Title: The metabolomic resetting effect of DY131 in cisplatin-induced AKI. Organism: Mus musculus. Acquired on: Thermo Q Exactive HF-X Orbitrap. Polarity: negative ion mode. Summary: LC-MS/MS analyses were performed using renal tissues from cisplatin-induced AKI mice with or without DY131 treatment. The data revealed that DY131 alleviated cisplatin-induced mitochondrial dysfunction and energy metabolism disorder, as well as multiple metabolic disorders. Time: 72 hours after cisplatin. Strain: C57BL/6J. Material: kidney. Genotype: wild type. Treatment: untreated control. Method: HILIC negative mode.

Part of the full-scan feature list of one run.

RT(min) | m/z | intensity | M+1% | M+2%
2.85 | 469.099 | 7.4e4 | - | -
2.85 | 210.023 | 6.1e4 | - | -
2.87 | 747.476 | 2.6e5 | 92 | -
2.87 | 804.611 | 2.2e5 | - | -
2.87 | 128.034 | 1.9e5 | - | -
2.87 | 114.018 | 1.6e5 | - | -
2.87 | 748.987 | 9.9e4 | - | -
2.88 | 222.113 | 2.2e5 | - | -
2.88 | 162.040 | 5.8e4 | - | -
2.90 | 982.577 | 2.2e5 | 76 | -
2.90 | 984.589 | 1.8e5 | - | -
2.90 | 718.536 | 1.5e5 | - | -
2.90 | 986.604 | 1.1e5 | - | -
2.91 | 171.102 | 2.1e5 | - | -
2.91 | 333.093 | 1.9e5 | - | -
2.91 | 712.491 | 1.7e5 | - | -
2.91 | 735.477 | 1.6e5 | 118 | -
2.91 | 224.128 | 1.5e5 | - | -
2.91 | 420.054 | 1.2e5 | - | -
2.91 | 221.023 | 1.0e5 | - | -
2.91 | 394.037 | 9.6e4 | - | -
2.93 | 1002.636 | 2.3e5 | 61 | -
2.93 | 415.171 | 2.2e5 | - | -
2.93 | 355.089 | 2.1e5 | - | -
2.93 | 748.484 | 2.0e5 | 38 | -
2.93 | 327.180 | 2.0e5 | - | -
2.93 | 1010.606 | 1.7e5 | 58 | -
2.93 | 347.072 | 1.5e5 | - | -
2.93 | 319.078 | 1.5e5 | - | -
2.93 | 191.978 | 1.5e5 | - | -
2.93 | 376.099 | 1.0e5 | - | -
2.93 | 358.088 | 6.9e4 | - | -
2.94 | 417.078 | 2.3e5 | - | -
2.94 | 736.986 | 2.0e5 | - | -
2.94 | 204.066 | 1.7e5 | - | -
2.94 | 206.031 | 1.5e5 | - | -
2.94 | 167.118 | 1.0e5 | - | -
2.94 | 187.097 | 1.0e5 | - | -
2.94 | 105.978 | 9.9e4 | - | -
2.94 | 207.024 | 9.4e4 | - | -
2.94 | 289.067 | 8.9e4 | - | -
2.94 | 455.178 | 7.6e4 | - | -
2.94 | 103.980 | 7.5e4 | - | -
2.96 | 401.051 | 2.0e5 | - | -
2.96 | 465.098 | 1.6e5 | - | -
2.96 | 130.086 | 9.4e4 | - | -
2.97 | 593.368 | 8.6e4 | - | -
2.99 | 174.991 | 9.6e4 | - | -
2.99 | 116.034 | 7.3e4 | - | -
3.00 | 178.017 | 2.3e5 | - | -
3.00 | 507.271 | 1.7e5 | - | -
3.00 | 592.363 | 1.3e5 | - | -
3.00 | 100.003 | 1.3e5 | - | -
3.00 | 167.020 | 1.0e5 | - | -
3.00 | 284.088 | 9.2e4 | - | -
3.02 | 450.205 | 1.2e5 | - | -
3.02 | 123.901 | 8.1e4 | - | -
3.03 | 337.122 | 2.4e5 | - | -
3.03 | 168.913 | 1.4e5 | - | -
3.05 | 96.969 | 2.2e5 | - | -
3.06 | 794.545 | 1.1e5 | - | -
3.08 | 192.989 | 2.4e5 | - | -
3.08 | 840.531 | 2.1e5 | - | -
3.09 | 168.012 | 1.6e5 | - | -
3.09 | 826.550 | 1.1e5 | - | -
3.11 | 107.035 | 2.3e5 | - | -
3.12 | 96.921 | 2.3e5 | - | -
3.14 | 259.022 | 1.7e5 | - | -
3.14 | 245.093 | 1.2e5 | - | -
3.17 | 197.092 | 2.4e5 | - | -
3.17 | 242.139 | 2.3e5 | - | -
3.17 | 103.002 | 1.8e5 | - | -
3.18 | 198.017 | 2.2e5 | - | -
3.18 | 132.867 | 2.0e5 | - | -
3.20 | 236.092 | 2.4e5 | - | -
3.20 | 845.629 | 1.5e5 | 63 | -
3.20 | 847.642 | 1.3e5 | 53 | -
3.20 | 156.006 | 8.9e4 | - | -
3.20 | 162.841 | 5.2e4 | - | -
3.21 | 237.090 | 2.6e5 | - | -
3.21 | 248.092 | 1.7e5 | - | -
3.21 | 168.913 | 1.6e5 | - | -
3.21 | 71.013 | 1.4e5 | - | -
3.21 | 259.999 | 1.3e5 | - | -
3.21 | 826.551 | 5.7e4 | - | -
3.23 | 192.958 | 2.5e5 | - | -
3.23 | 137.023 | 2.2e5 | - | -
3.23 | 142.068 | 1.4e5 | - | -
3.23 | 149.044 | 1.4e5 | - | -
3.23 | 194.955 | 8.7e4 | - | -
3.23 | 766.538 | 4.7e4 | - | -
3.24 | 331.139 | 2.5e5 | - | -
3.24 | 137.939 | 2.4e5 | - | -
3.24 | 616.363 | 1.2e5 | 99 | -
3.24 | 157.122 | 1.0e5 | - | -
3.24 | 193.071 | 7.0e4 | - | -
3.26 | 228.993 | 2.0e5 | - | -
3.26 | 256.155 | 8.4e4 | - | -
3.26 | 145.013 | 7.0e4 | - | -
3.26 | 163.983 | 6.2e4 | - | -
3.26 | 864.573 | 4.8e4 | - | -
3.27 | 112.039 | 2.6e5 | - | -
3.27 | 735.521 | 2.6e5 | 37 | -
3.27 | 605.370 | 1.5e5 | 85 | -
3.27 | 325.183 | 1.5e5 | - | -
3.27 | 155.982 | 1.4e5 | - | -
3.27 | 114.018 | 1.3e5 | - | -
3.27 | 169.061 | 1.1e5 | - | -
3.27 | 147.029 | 1.0e5 | - | -
3.27 | 295.024 | 8.9e4 | - | -
3.27 | 78.958 | 8.6e4 | - | -
3.27 | 724.483 | 7.2e4 | - | -
3.27 | 469.099 | 6.3e4 | - | -
3.27 | 231.968 | 5.5e4 | - | -
3.29 | 254.139 | 2.1e5 | - | -
3.29 | 96.959 | 1.1e5 | - | -
3.29 | 251.078 | 1.1e5 | - | -
3.29 | 125.034 | 8.3e4 | - | -
3.29 | 154.036 | 7.3e4 | - | -
3.30 | 798.576 | 1.9e5 | 43 | -
3.30 | 297.152 | 1.1e5 | - | -
3.30 | 131.993 | 9.2e4 | - | -
3.30 | 342.094 | 7.2e4 | - | -
3.30 | 256.235 | 5.6e4 | - | -
3.30 | 146.023 | 5.2e4 | - | -
3.32 | 180.027 | 2.5e5 | - | -
3.32 | 219.038 | 2.4e5 | - | -
3.32 | 244.155 | 2.0e5 | - | -
3.32 | 159.029 | 1.8e5 | - | -
3.32 | 110.035 | 1.7e5 | - | -
3.32 | 174.991 | 1.1e5 | - | -
3.32 | 688.546 | 8.0e4 | - | -
3.33 | 233.079 | 2.0e5 | - | -
3.33 | 148.039 | 8.5e4 | - | -
3.33 | 86.024 | 6.7e4 | - | -
3.33 | 290.051 | 5.3e4 | - | -
3.35 | 281.248 | 1.7e5 | - | -
3.35 | 97.757 | 1.6e5 | - | -
3.35 | 85.028 | 1.6e5 | - | -
3.35 | 194.012 | 8.9e4 | - | -
3.35 | 118.040 | 5.1e4 | - | -
3.36 | 102.018 | 1.5e5 | - | -
3.36 | 237.061 | 1.0e5 | - | -
3.36 | 124.039 | 7.6e4 | - | -
3.36 | 356.219 | 7.5e4 | - | -
3.36 | 144.029 | 7.4e4 | - | -
3.38 | 300.039 | 2.2e5 | - | -
3.38 | 279.232 | 1.2e5 | - | -
3.38 | 407.280 | 7.6e4 | - | -
3.38 | 82.953 | 4.2e4 | - | -
3.39 | 109.051 | 2.5e5 | - | -
3.39 | 196.047 | 1.7e5 | - | -
3.39 | 240.124 | 1.5e5 | - | -
3.39 | 843.658 | 1.5e5 | 48 | -
3.39 | 254.114 | 8.1e4 | - | -
3.39 | 105.018 | 6.0e4 | - | -
3.39 | 203.022 | 5.1e4 | - | -
3.41 | 239.039 | 8.6e4 | - | -
3.42 | 195.009 | 1.5e5 | - | -
3.42 | 88.003 | 1.2e5 | - | -
3.42 | 116.034 | 9.2e4 | - | -
3.42 | 109.990 | 7.4e4 | - | -
3.44 | 164.057 | 2.2e5 | - | -
3.44 | 857.587 | 1.3e5 | - | -
3.44 | 179.037 | 1.3e5 | - | -
3.45 | 171.102 | 2.6e5 | - | -
3.45 | 186.076 | 2.3e5 | - | -
3.45 | 242.139 | 1.1e5 | - | -
3.45 | 210.043 | 1.0e5 | - | -
3.45 | 173.985 | 7.2e4 | - | -
3.45 | 185.081 | 3.8e4 | - | -
3.47 | 892.616 | 2.0e5 | - | -
3.47 | 291.098 | 1.8e5 | - | -
3.47 | 137.034 | 1.1e5 | - | -
3.47 | 255.062 | 9.6e4 | - | -
3.48 | 139.006 | 2.1e5 | - | -
3.48 | 735.521 | 1.9e5 | 45 | -
3.48 | 803.592 | 8.3e4 | - | -
3.50 | 138.019 | 1.9e5 | - | -
3.50 | 798.576 | 1.7e5 | 48 | -
3.50 | 197.092 | 1.2e5 | - | -
3.50 | 243.062 | 1.2e5 | - | -
3.53 | 552.309 | 1.5e5 | - | -
3.53 | 283.987 | 1.2e5 | - | -
3.54 | 538.351 | 6.2e4 | - | -
3.54 | 227.128 | 6.1e4 | - | -
3.56 | 528.310 | 1.7e5 | - | -
3.56 | 199.037 | 1.4e5 | - | -
3.56 | 160.039 | 5.4e4 | - | -
3.57 | 256.155 | 1.5e5 | - | -
3.57 | 262.092 | 1.4e5 | - | -
3.57 | 506.325 | 1.1e5 | - | -
3.59 | 152.034 | 1.4e5 | - | -
3.59 | 151.060 | 1.4e5 | - | -
3.59 | 293.175 | 4.9e4 | - | -
3.59 | 103.980 | 4.0e4 | - | -
3.60 | 464.313 | 1.7e5 | - | -
3.60 | 309.170 | 1.2e5 | - | -
3.60 | 146.023 | 6.3e4 | - | -
3.62 | 296.099 | 8.0e4 | - | -
